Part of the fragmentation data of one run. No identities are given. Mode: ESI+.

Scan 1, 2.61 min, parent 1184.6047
m/z 1184.5985 / 4243, 654.3351 / 245, 637.3046 / 742, 548.3003 / 1294, 531.2738 / 10000, 411.1809 / 343, 397.2001 / 558, 307.1186 / 202, 119.0852 / 267

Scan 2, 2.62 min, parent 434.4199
m/z 434.4218 / 10000, 417.2344 / 367, 417.2181 / 856, 416.3489 / 733, 399.3349 / 239, 399.3164 / 957, 390.3465 / 237, 351.2215 / 561, 211.0739 / 522, 119.0890 / 457, 88.1137 / 8584

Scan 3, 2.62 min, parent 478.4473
m/z 478.4456 / 10000, 461.2708 / 208, 461.2397 / 208, 460.3080 / 156, 443.3452 / 401, 418.1928 / 248, 415.3633 / 247, 88.1137 / 7793, 88.0765 / 171

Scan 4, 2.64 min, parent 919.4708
m/z 919.4682 / 837, 659.2810 / 452, 655.3306 / 352, 654.3319 / 1998, 638.3108 / 3928, 637.3033 / 10000, 582.2463 / 757, 581.2444 / 1863, 548.3046 / 1005, 532.2778 / 698, 531.2745 / 6421, 411.1793 / 413, 397.2016 / 406, 119.0855 / 339

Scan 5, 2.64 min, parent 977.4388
m/z 977.4346 / 9585, 660.2909 / 1053, 659.2873 / 10000

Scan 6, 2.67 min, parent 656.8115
m/z 656.8071 / 2869, 654.3242 / 1126, 640.3660 / 683, 640.3173 / 9385, 639.3113 / 10000, 638.3130 / 1449, 637.3078 / 8413, 584.2524 / 2659, 583.2463 / 4243, 582.2349 / 481, 581.2436 / 3638, 528.1856 / 514, 527.1954 / 623, 525.1785 / 1020

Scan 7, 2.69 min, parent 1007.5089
m/z 947.6313 / 477, 947.5227 / 3276, 724.4111 / 1168, 638.3062 / 1527, 637.3133 / 1617, 617.4770 / 873, 589.3511 / 502, 553.2523 / 608, 477.4460 / 565, 477.3112 / 610, 371.3044 / 3755, 370.3049 / 9346, 369.3014 / 10000, 353.3480 / 583

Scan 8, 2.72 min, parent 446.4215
m/z 446.4204 / 10000, 429.3503 / 317, 429.3258 / 370, 429.2971 / 282, 429.2366 / 300, 411.3595 / 224, 411.3198 / 501, 411.2986 / 233, 397.3385 / 187, 363.2045 / 341, 165.0917 / 159, 100.1124 / 3706, 88.1148 / 359, 83.0886 / 210

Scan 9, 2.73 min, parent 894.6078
m/z 894.6120 / 2673, 554.2601 / 340, 553.2524 / 582, 531.2725 / 1584, 364.3420 / 10000, 347.3150 / 4827, 151.0965 / 3447

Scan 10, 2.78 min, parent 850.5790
m/z 850.5765 / 3018, 832.5692 / 307, 659.2850 / 310, 548.3013 / 1002, 531.2747 / 10000, 411.1774 / 358, 397.2008 / 595, 320.3167 / 530, 307.1185 / 298, 303.2897 / 340, 263.1301 / 297, 119.0854 / 602

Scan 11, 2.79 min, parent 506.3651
m/z 506.3617 / 10000, 489.3784 / 148, 489.2550 / 296, 489.2314 / 1299, 489.2062 / 1331, 470.3983 / 1160, 453.2362 / 285, 433.1638 / 1808, 433.1490 / 1947, 377.0905 / 3987, 335.1698 / 367, 321.0288 / 838, 100.1130 / 134, 88.1133 / 6177

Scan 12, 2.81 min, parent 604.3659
m/z 604.3629 / 10000, 602.4361 / 208, 587.4627 / 267, 544.3696 / 247, 531.2746 / 1514, 519.4125 / 203, 397.2007 / 161, 324.2829 / 1244, 323.2769 / 1097, 261.1413 / 164, 184.0714 / 276, 119.0895 / 412, 88.1124 / 493, 74.0985 / 1793

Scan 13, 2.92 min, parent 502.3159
m/z 502.3181 / 10000, 485.4165 / 572, 485.3698 / 229, 485.2437 / 686, 467.2745 / 505, 449.3609 / 330, 351.1847 / 195, 201.1210 / 147, 171.1115 / 136, 157.1039 / 130, 133.0675 / 449, 100.1135 / 312, 89.0567 / 196, 88.1138 / 3547

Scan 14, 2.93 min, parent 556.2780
m/z 556.2712 / 4111, 539.4212 / 338, 539.2565 / 10000, 483.1955 / 1367, 373.0976 / 1022, 372.1123 / 322, 371.2250 / 770, 371.1022 / 353, 357.0641 / 742, 253.1205 / 408, 231.0775 / 491, 223.0613 / 346, 175.0162 / 542, 159.0800 / 1877

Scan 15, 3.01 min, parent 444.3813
m/z 444.3806 / 10000, 427.3848 / 435, 427.3637 / 201, 427.3072 / 1105, 426.4043 / 268, 409.3647 / 1423, 408.4089 / 262, 391.3528 / 192, 381.3639 / 569, 315.1865 / 690, 185.1186 / 309, 133.0846 / 262, 102.1272 / 210, 59.0633 / 3467

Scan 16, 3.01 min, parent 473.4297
m/z 473.4281 / 10000, 438.3879 / 268, 420.3933 / 263, 413.2705 / 2294, 88.1133 / 8602, 88.0876 / 281, 88.0772 / 361, 59.0623 / 989

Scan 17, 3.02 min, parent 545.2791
m/z 545.2786 / 4497, 527.4092 / 452, 435.1689 / 10000, 379.1079 / 1076, 361.0990 / 242, 321.2356 / 423, 273.1858 / 238, 229.0026 / 2954, 183.0402 / 1450, 165.0331 / 383, 144.9436 / 221

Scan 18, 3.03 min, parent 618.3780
m/z 618.3785 / 10000, 531.2792 / 440, 397.1988 / 94, 338.2374 / 170, 337.2390 / 202, 119.0870 / 137, 88.1135 / 4414, 88.0763 / 130

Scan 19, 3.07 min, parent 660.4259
m/z 660.4198 / 10000, 643.4840 / 125, 625.4758 / 73, 624.4642 / 220, 600.4686 / 137, 600.3960 / 137, 597.3935 / 78, 575.4670 / 198, 573.3309 / 249, 455.3782 / 119, 424.2284 / 99, 387.2462 / 178, 270.1320 / 88, 88.1131 / 1088

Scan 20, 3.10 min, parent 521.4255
m/z 521.4219 / 10000, 504.4190 / 1848, 504.3279 / 562, 503.4458 / 562, 503.4108 / 2007, 486.4005 / 736, 468.3901 / 1219, 461.3342 / 1403, 461.2394 / 403, 401.1989 / 753, 391.3517 / 495, 349.3018 / 429, 279.2305 / 663, 184.0740 / 594

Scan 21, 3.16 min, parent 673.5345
m/z 673.5369 / 6685, 613.4981 / 269, 389.2653 / 460, 367.2823 / 1755, 329.2437 / 10000

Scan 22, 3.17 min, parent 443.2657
m/z 383.2851 / 551, 383.2481 / 1727, 341.2395 / 320, 323.2263 / 10000, 309.2106 / 2235

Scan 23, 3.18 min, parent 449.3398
m/z 449.3366 / 10000, 432.3427 / 598, 431.3527 / 135, 414.3286 / 479, 413.3353 / 132, 389.2582 / 1787, 367.2822 / 6318, 315.2268 / 375, 268.2711 / 191, 104.9934 / 467, 59.0634 / 3306

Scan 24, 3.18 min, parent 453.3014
m/z 435.2861 / 5036, 368.2854 / 288, 327.2883 / 10000, 271.2656 / 297, 165.0316 / 293, 127.0154 / 274

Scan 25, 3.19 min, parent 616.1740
m/z 616.1764 / 10000, 599.5444 / 75, 599.5128 / 117, 599.3622 / 76, 581.5225 / 104, 557.1628 / 899, 556.3453 / 61, 498.2828 / 65, 498.1541 / 77, 496.1914 / 92, 318.2777 / 91, 317.2660 / 70, 282.2487 / 111, 281.2501 / 203

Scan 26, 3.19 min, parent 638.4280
m/z 638.4283 / 10000, 621.3135 / 1022, 620.2914 / 55, 603.5610 / 54, 603.4861 / 182, 582.2424 / 371, 526.1732 / 132, 294.2070 / 71, 59.0635 / 1539

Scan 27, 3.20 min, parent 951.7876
m/z 951.7898 / 3235, 891.7722 / 1017, 667.5191 / 10000, 607.4982 / 1260, 323.2240 / 400, 309.2119 / 343

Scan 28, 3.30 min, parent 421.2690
m/z 421.2718 / 10000, 404.3480 / 533, 403.3513 / 468, 386.3302 / 784, 356.0856 / 320, 339.2094 / 312, 338.2282 / 584, 321.1528 / 468, 320.1989 / 442, 282.0201 / 385, 177.1125 / 338, 169.0256 / 5996, 112.9997 / 1569, 88.1124 / 424

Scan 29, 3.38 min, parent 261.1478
m/z 219.1231 / 1016, 201.0637 / 730, 201.0331 / 1947, 160.0340 / 3876, 160.0031 / 3906, 159.0293 / 1299, 158.9955 / 3244, 149.1113 / 1676, 141.0278 / 1223, 141.0015 / 1223, 140.0190 / 1218, 140.0020 / 4003, 99.9807 / 4020, 98.9778 / 10000

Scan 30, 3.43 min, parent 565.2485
m/z 565.2480 / 10000, 530.4205 / 312, 509.1847 / 2847, 505.2879 / 964, 453.1481 / 288, 453.1076 / 481, 425.3211 / 466, 414.9341 / 276, 279.1135 / 1158, 271.2023 / 297, 223.0534 / 867, 215.1456 / 331, 193.0406 / 377, 175.0331 / 299

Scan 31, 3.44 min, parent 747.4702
m/z 747.4702 / 5400, 730.4377 / 2335, 674.3837 / 3293, 618.3175 / 10000, 600.3127 / 907, 562.2539 / 3723, 544.2450 / 742, 506.1918 / 3193, 488.1823 / 407, 438.2054 / 1349, 382.1386 / 757, 294.1087 / 467, 276.0988 / 1530, 177.0903 / 621

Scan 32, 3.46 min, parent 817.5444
m/z 817.5507 / 10000, 800.3287 / 76, 799.5736 / 306, 773.3760 / 157, 757.3536 / 155, 713.4003 / 108, 427.3322 / 275, 426.3310 / 393, 425.3222 / 314, 415.2744 / 1102, 414.2703 / 1504, 413.2666 / 760, 184.0759 / 280, 88.1129 / 820

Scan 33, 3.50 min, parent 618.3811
m/z 618.3750 / 10000, 559.1686 / 63, 531.2725 / 160, 506.1928 / 64, 228.2680 / 51, 88.1133 / 2064

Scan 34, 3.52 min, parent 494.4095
m/z 494.4124 / 10000, 477.4489 / 1296, 477.4066 / 905, 459.3872 / 1715, 453.3380 / 1322, 391.3621 / 409, 391.3347 / 818, 365.1757 / 606, 283.2697 / 418, 104.1342 / 655, 104.0694 / 901, 103.1312 / 3748, 102.1282 / 7759, 88.1145 / 816

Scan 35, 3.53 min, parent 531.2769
m/z 531.2745 / 10000, 417.3758 / 153, 411.1948 / 203, 411.1719 / 350, 397.2049 / 779, 397.1910 / 303, 307.1158 / 432, 263.1293 / 386, 247.1428 / 145, 243.1024 / 262, 235.1471 / 247, 199.1093 / 159, 133.0635 / 927, 119.0855 / 3469

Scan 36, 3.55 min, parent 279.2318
m/z 279.2299 / 2200, 219.0918 / 1612, 219.0540 / 1813, 219.0194 / 631, 205.0866 / 1097, 201.0462 / 4916, 173.0502 / 612, 159.0329 / 5589, 158.9973 / 5207, 149.0231 / 10000, 121.0297 / 392, 98.9763 / 9324, 88.1132 / 4547, 54.9880 / 281

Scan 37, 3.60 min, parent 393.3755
m/z 393.3703 / 893, 281.1654 / 904, 280.1628 / 535, 263.1546 / 279, 169.0388 / 1086, 168.0370 / 1323, 167.0336 / 1287, 151.0279 / 5576, 150.0267 / 9324, 149.0234 / 10000, 114.1351 / 275, 113.1335 / 315, 71.0872 / 531, 57.0719 / 357

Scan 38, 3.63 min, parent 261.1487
m/z 201.0596 / 3277, 201.0053 / 2048, 191.0876 / 798, 178.0658 / 771, 160.0334 / 7202, 160.0039 / 2558, 159.0433 / 1457, 159.0326 / 885, 158.9967 / 3459, 141.0094 / 1544, 140.0017 / 1025, 99.9791 / 3961, 98.9764 / 10000

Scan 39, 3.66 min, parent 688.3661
m/z 688.3730 / 10000, 671.4863 / 989, 671.3549 / 3435, 671.3300 / 1660, 625.4738 / 734, 625.4222 / 1700, 551.2814 / 4388, 549.2734 / 894, 511.2524 / 697, 503.3034 / 1394, 483.1885 / 667, 431.2269 / 2681, 391.2915 / 677, 285.1732 / 661

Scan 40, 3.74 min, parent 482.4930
m/z 482.4940 / 10000, 465.4285 / 883, 465.3877 / 1146, 465.3609 / 442, 465.1965 / 442, 447.4116 / 2351, 447.3659 / 577, 429.4062 / 959, 429.3603 / 1131, 297.1535 / 689, 283.1763 / 3010, 177.1102 / 862, 123.1186 / 492, 88.1132 / 9556

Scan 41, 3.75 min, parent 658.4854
m/z 658.4896 / 10000, 641.4082 / 226, 641.3844 / 510, 623.4697 / 447, 598.4351 / 1204, 598.4150 / 1337, 598.3192 / 438, 596.4426 / 437, 473.2694 / 389, 459.2615 / 383, 268.1992 / 220, 268.1827 / 403, 221.1332 / 266, 177.0905 / 1233

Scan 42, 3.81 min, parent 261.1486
m/z 220.0850 / 1599, 219.1271 / 798, 174.1145 / 1067, 160.0380 / 3751, 159.0317 / 5488, 159.0004 / 1700, 158.9925 / 1020, 141.0072 / 617, 140.9649 / 640, 140.0031 / 5104, 99.9804 / 3695, 98.9760 / 10000, 88.1202 / 1771, 54.9877 / 899

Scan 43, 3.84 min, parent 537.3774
m/z 537.3834 / 8550, 520.4196 / 1694, 519.3062 / 635, 484.4170 / 613, 450.2931 / 394, 403.3066 / 9829, 385.2947 / 10000, 367.2796 / 890, 147.0595 / 338, 129.0572 / 1138, 123.1163 / 309, 111.0436 / 881, 69.0362 / 1119

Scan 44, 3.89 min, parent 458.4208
m/z 458.4180 / 8730, 441.3406 / 479, 423.3787 / 215, 398.2967 / 3093, 397.2931 / 438, 381.2994 / 440, 286.1694 / 348, 173.0429 / 204, 88.1133 / 10000

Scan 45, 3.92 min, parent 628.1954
m/z 628.1941 / 8169, 611.2952 / 739, 611.1693 / 884, 593.1602 / 913, 445.1183 / 2524, 429.0890 / 1757, 371.1006 / 10000, 355.0702 / 8350, 341.0182 / 1820, 297.0829 / 769, 281.0508 / 1705, 266.9975 / 1898, 223.0641 / 2542, 207.0350 / 458

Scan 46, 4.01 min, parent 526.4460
m/z 526.4435 / 10000, 509.4615 / 737, 509.4113 / 964, 509.3785 / 284, 508.3711 / 317, 491.4486 / 1638, 473.4556 / 416, 473.4338 / 963, 413.2679 / 1185, 341.1807 / 474, 327.2014 / 909, 136.0806 / 293, 133.0847 / 423, 88.1137 / 4392

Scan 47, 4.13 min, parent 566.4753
m/z 566.4722 / 6621, 549.4814 / 381, 531.4673 / 417, 369.3528 / 10000, 161.1346 / 208, 88.1137 / 1144

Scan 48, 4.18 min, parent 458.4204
m/z 458.4200 / 6543, 441.3809 / 345, 441.1930 / 263, 423.4039 / 252, 423.3755 / 209, 398.2955 / 3931, 397.2920 / 464, 391.3551 / 277, 357.2749 / 305, 286.1718 / 414, 281.2461 / 200, 173.0405 / 243, 88.1127 / 10000

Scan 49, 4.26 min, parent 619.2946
m/z 619.2925 / 10000, 589.2787 / 1005, 563.2352 / 320, 533.2158 / 239, 417.2170 / 163, 413.2593 / 70, 361.1527 / 115, 117.0093 / 151

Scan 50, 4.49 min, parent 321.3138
m/z 279.2174 / 6123, 262.1844 / 1749, 262.1524 / 3498, 239.0884 / 3340, 238.1552 / 10000, 237.1772 / 2496, 236.1794 / 1660, 220.1367 / 2404, 208.1364 / 1558, 196.1419 / 1513, 151.0831 / 1992, 149.0221 / 8386, 81.0739 / 4377, 55.0600 / 2406

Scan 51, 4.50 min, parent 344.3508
m/z 344.3508 / 10000, 327.3179 / 220, 327.2320 / 198, 327.1945 / 571, 327.0784 / 8633, 327.0102 / 2178, 250.9946 / 726, 233.0354 / 389, 229.0965 / 331, 215.0294 / 674, 174.9926 / 1033, 153.0665 / 391, 98.9838 / 1230, 88.1132 / 643

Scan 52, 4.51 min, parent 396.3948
m/z 396.3934 / 7651, 379.3681 / 981, 379.3416 / 368, 379.3053 / 490, 338.3420 / 1273, 308.2014 / 442, 163.1463 / 241, 155.1066 / 470, 137.1352 / 369, 88.1159 / 620, 59.0626 / 10000

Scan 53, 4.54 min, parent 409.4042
m/z 409.4031 / 289, 392.2888 / 10000, 391.3608 / 261, 391.2827 / 446, 280.1653 / 1179, 279.1594 / 829, 262.1554 / 348, 261.1530 / 379, 168.0379 / 711, 167.0335 / 1608, 150.0270 / 5776, 149.0229 / 9771, 113.1356 / 347, 71.0875 / 370

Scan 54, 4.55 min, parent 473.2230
m/z 473.2220 / 4380, 417.1588 / 10000, 361.1926 / 202, 361.0968 / 1681, 305.0340 / 791, 229.0028 / 746, 210.9919 / 500, 165.0313 / 750, 159.0197 / 253, 147.1175 / 432, 147.0206 / 1718, 117.0099 / 265

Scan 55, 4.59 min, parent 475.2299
m/z 475.2298 / 7134, 419.1662 / 10000, 418.1638 / 2732, 417.1606 / 1179, 363.1038 / 753, 362.1020 / 390, 361.0948 / 413, 335.1724 / 359, 307.0383 / 271, 306.0367 / 280, 229.0025 / 260, 149.0249 / 309, 148.0237 / 328, 147.0205 / 670

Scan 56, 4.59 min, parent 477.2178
m/z 477.2163 / 766, 417.1604 / 10000, 361.0980 / 4558, 335.1786 / 6333, 305.0356 / 1777, 279.1154 / 3293, 271.2060 / 2271, 243.1742 / 469, 223.0524 / 1823, 215.1432 / 1247, 213.1637 / 494, 193.0414 / 281, 159.0811 / 336, 147.1169 / 236

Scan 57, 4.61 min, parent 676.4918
m/z 676.4858 / 10000, 616.1757 / 9243, 557.1843 / 197, 184.0733 / 2722

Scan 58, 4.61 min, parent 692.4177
m/z 692.4208 / 10000, 632.3466 / 613, 605.3200 / 900, 605.2998 / 900, 595.2441 / 446, 413.2683 / 372, 377.3146 / 474, 342.9557 / 338, 185.0769 / 166, 184.0718 / 744, 88.1113 / 801

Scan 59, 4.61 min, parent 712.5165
m/z 712.5141 / 10000, 695.4065 / 143, 694.3629 / 1193, 668.3129 / 141, 644.3201 / 230, 643.3135 / 92, 643.2792 / 620, 621.3374 / 135, 621.3109 / 519, 565.2474 / 129, 565.2222 / 172, 509.1826 / 123, 89.1174 / 341, 88.1131 / 2087

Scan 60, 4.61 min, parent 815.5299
m/z 815.5326 / 10000, 798.5181 / 1008, 797.5796 / 613, 780.5013 / 260, 770.5339 / 775, 770.5101 / 665, 643.2914 / 1517, 580.3367 / 299, 552.3380 / 1130, 362.1722 / 354, 334.1891 / 369, 334.1771 / 1782, 219.1732 / 3997, 195.1224 / 362

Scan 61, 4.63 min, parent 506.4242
m/z 506.4256 / 10000, 489.4290 / 671, 489.3370 / 496, 489.3110 / 1312, 489.2400 / 438, 489.2147 / 1925, 471.2221 / 544, 471.2029 / 258, 433.2513 / 741, 433.1509 / 453, 377.1853 / 947, 377.0894 / 999, 321.0324 / 472, 88.1133 / 6299

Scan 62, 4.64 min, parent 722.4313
m/z 722.4279 / 10000, 621.3110 / 5874, 565.2456 / 349, 509.1832 / 479, 433.1531 / 119, 102.1289 / 5034, 60.0833 / 137

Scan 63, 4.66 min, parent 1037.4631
m/z 1037.4619 / 8154, 647.3079 / 413, 643.3174 / 206, 639.3150 / 256, 638.3362 / 287, 622.3157 / 597, 621.3097 / 10000, 565.2550 / 2141, 509.1879 / 1410, 417.1602 / 2561, 414.2756 / 264, 400.2530 / 746, 399.2527 / 1799, 335.1822 / 453

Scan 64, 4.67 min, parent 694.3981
m/z 694.4003 / 10000, 622.3237 / 66, 621.3113 / 476, 579.5330 / 1644, 509.1824 / 74, 184.0726 / 176, 74.0983 / 1023

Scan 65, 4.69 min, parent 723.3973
m/z 622.3159 / 10000, 621.3112 / 1809, 566.2536 / 569, 510.1911 / 572, 509.1863 / 318, 103.1321 / 1132, 102.1291 / 5678

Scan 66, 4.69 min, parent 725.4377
m/z 725.4404 / 10000, 684.2325 / 948, 643.2940 / 9800, 624.3192 / 1719, 623.3174 / 598, 622.3174 / 313, 103.1312 / 476, 102.1291 / 1226

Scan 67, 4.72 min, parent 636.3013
m/z 636.2990 / 1147, 621.3114 / 3643, 619.5470 / 309, 619.4983 / 275, 619.3995 / 309, 619.3555 / 206, 619.2943 / 10000, 601.5089 / 845, 565.2064 / 295, 337.1598 / 2430, 321.1501 / 296, 265.1074 / 471

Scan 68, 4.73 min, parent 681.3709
m/z 681.3744 / 1512, 622.3163 / 343, 621.3085 / 10000, 565.2475 / 3210, 509.1853 / 3391, 453.1231 / 900, 335.1777 / 867, 279.1150 / 518, 271.2061 / 471, 223.0522 / 366

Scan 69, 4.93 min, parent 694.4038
m/z 694.3999 / 9658, 626.4095 / 366, 579.5364 / 10000, 407.2517 / 214, 327.2914 / 385, 74.0983 / 835

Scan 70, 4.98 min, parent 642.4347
m/z 642.4371 / 10000, 625.4291 / 7163, 625.4059 / 9268, 625.3233 / 1793, 624.3964 / 797, 607.4712 / 393, 607.4416 / 196, 606.4576 / 589, 601.4448 / 1954, 505.3575 / 1075, 119.0872 / 1522, 105.0718 / 1996, 88.1179 / 673

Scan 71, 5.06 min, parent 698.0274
m/z 698.0239 / 1418, 639.4565 / 10000, 638.4514 / 4936, 638.1638 / 270, 515.4631 / 6401, 514.4589 / 2629, 146.9818 / 337

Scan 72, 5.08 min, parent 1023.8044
m/z 1023.7931 / 2556, 1005.6542 / 2028, 861.6300 / 263, 843.5864 / 268, 698.5314 / 1143, 697.5256 / 10000, 675.5439 / 4609, 638.4540 / 1278, 633.5249 / 245, 537.5136 / 352, 519.5032 / 639, 518.4980 / 343, 514.4674 / 277, 184.0725 / 659

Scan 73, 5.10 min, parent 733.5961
m/z 733.5867 / 10000, 716.5215 / 2010, 715.5526 / 179, 701.4954 / 186, 698.5380 / 112, 698.5059 / 363, 675.5424 / 5415, 337.2775 / 140, 300.2870 / 130, 282.2798 / 3174, 184.0732 / 4282

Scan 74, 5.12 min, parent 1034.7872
m/z 1034.8019 / 2594, 1003.9399 / 365, 1003.5107 / 876, 723.5361 / 372, 644.3423 / 878, 644.2944 / 10000, 643.3341 / 1578, 643.2972 / 7422, 643.2629 / 526, 414.2685 / 4689, 413.2707 / 6043, 413.2447 / 1265, 104.1051 / 212

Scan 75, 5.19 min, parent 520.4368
m/z 520.4315 / 7672, 503.3816 / 1630, 503.3598 / 5095, 503.3123 / 815, 414.2780 / 370, 369.2977 / 4192, 351.2888 / 10000, 239.2365 / 984, 184.0785 / 1109, 177.1134 / 968, 133.0858 / 943, 129.1406 / 619, 102.1366 / 367, 88.1131 / 7564

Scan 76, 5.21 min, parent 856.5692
m/z 856.5742 / 10000, 838.6110 / 168, 798.5560 / 885, 798.5211 / 229, 755.5614 / 202, 753.5280 / 212, 742.4830 / 211, 724.5398 / 167, 723.5495 / 323, 712.4902 / 186, 711.4659 / 402, 701.5507 / 522, 542.3209 / 216, 184.0734 / 1503

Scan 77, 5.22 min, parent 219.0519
m/z 203.1406 / 1466, 177.0495 / 322, 162.1265 / 308, 159.0331 / 4033, 158.9935 / 1019, 147.0798 / 220, 142.0862 / 288, 98.9767 / 10000, 54.9884 / 785

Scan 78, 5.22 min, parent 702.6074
m/z 700.3221 / 425, 684.5522 / 1093, 185.0759 / 4186, 184.0726 / 10000, 125.0000 / 533, 86.0975 / 216

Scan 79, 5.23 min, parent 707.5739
m/z 707.5670 / 10000, 648.4938 / 2266, 524.5005 / 1249, 518.4938 / 98, 500.4731 / 90, 494.4884 / 221

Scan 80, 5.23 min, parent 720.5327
m/z 720.5332 / 10000, 691.5021 / 157, 691.0024 / 550, 685.6031 / 132, 680.4309 / 168, 654.4138 / 108, 621.3631 / 133, 621.3427 / 127, 518.4913 / 656, 500.4829 / 667, 461.7853 / 137, 280.2642 / 126, 185.0745 / 135, 184.0724 / 715

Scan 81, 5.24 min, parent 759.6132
m/z 759.6090 / 2289, 701.5596 / 10000, 184.0730 / 2318

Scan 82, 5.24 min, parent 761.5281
m/z 761.5367 / 1887, 744.4578 / 1195, 731.5242 / 581, 723.5613 / 269, 723.5403 / 969, 703.5638 / 10000, 702.5635 / 1409, 688.3966 / 1613, 664.4675 / 803, 632.3379 / 1489, 540.4689 / 281, 219.1741 / 3647, 185.0766 / 336, 184.0735 / 1644

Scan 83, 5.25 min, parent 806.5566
m/z 806.5558 / 10000, 760.5437 / 237, 748.5504 / 181, 747.4897 / 446, 724.5434 / 858, 706.4697 / 301, 665.4681 / 280, 662.4777 / 207, 661.4675 / 4124, 660.4482 / 248, 623.5094 / 197, 606.4068 / 180, 550.3546 / 154, 184.0733 / 1809

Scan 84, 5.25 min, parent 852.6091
m/z 852.6050 / 10000, 834.5986 / 8218, 793.5232 / 250, 707.4522 / 175, 667.4203 / 318, 575.4944 / 208, 184.0728 / 1648

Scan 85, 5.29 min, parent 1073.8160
m/z 1073.8137 / 6108, 1011.9913 / 201, 725.5514 / 227, 725.5236 / 227, 724.5456 / 1290, 723.5420 / 10000, 722.4376 / 283, 711.5420 / 281, 675.4360 / 274, 664.4698 / 1466, 540.4701 / 343, 104.1124 / 253

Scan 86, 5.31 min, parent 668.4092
m/z 668.4088 / 3347, 651.3818 / 10000, 623.3530 / 367, 595.3185 / 9121, 539.2561 / 1539, 483.1917 / 255, 309.1859 / 377, 253.1218 / 756, 231.0776 / 558, 215.1430 / 680, 175.0149 / 239, 159.0810 / 1014

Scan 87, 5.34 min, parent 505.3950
m/z 505.3971 / 10000, 487.4327 / 1106, 432.2932 / 1041, 371.3202 / 965, 149.0199 / 408, 115.0817 / 537, 59.0637 / 3867

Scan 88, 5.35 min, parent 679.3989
m/z 661.5679 / 895, 621.3456 / 3796, 621.3165 / 651, 619.1878 / 3062, 186.0775 / 1382, 185.0766 / 3569, 184.0735 / 10000, 59.0628 / 4523

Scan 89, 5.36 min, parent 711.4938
m/z 711.5034 / 10000, 709.2328 / 87, 652.4706 / 2087, 528.4771 / 1226, 59.0637 / 647

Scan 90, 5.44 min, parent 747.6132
m/z 747.6053 / 4922, 729.5965 / 211, 689.5578 / 10000, 184.0735 / 3083

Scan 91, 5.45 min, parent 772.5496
m/z 772.5490 / 10000, 768.4842 / 93, 755.5233 / 243, 753.5292 / 115, 749.5645 / 104, 737.5272 / 206, 737.5070 / 217, 730.5481 / 136, 712.5452 / 1368, 711.5505 / 328, 653.4696 / 193, 652.4686 / 107, 219.1825 / 100, 184.0737 / 1052

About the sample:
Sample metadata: method: reversed-phase LC-MS, positive mode, QTOF; run type: pooled QC
Data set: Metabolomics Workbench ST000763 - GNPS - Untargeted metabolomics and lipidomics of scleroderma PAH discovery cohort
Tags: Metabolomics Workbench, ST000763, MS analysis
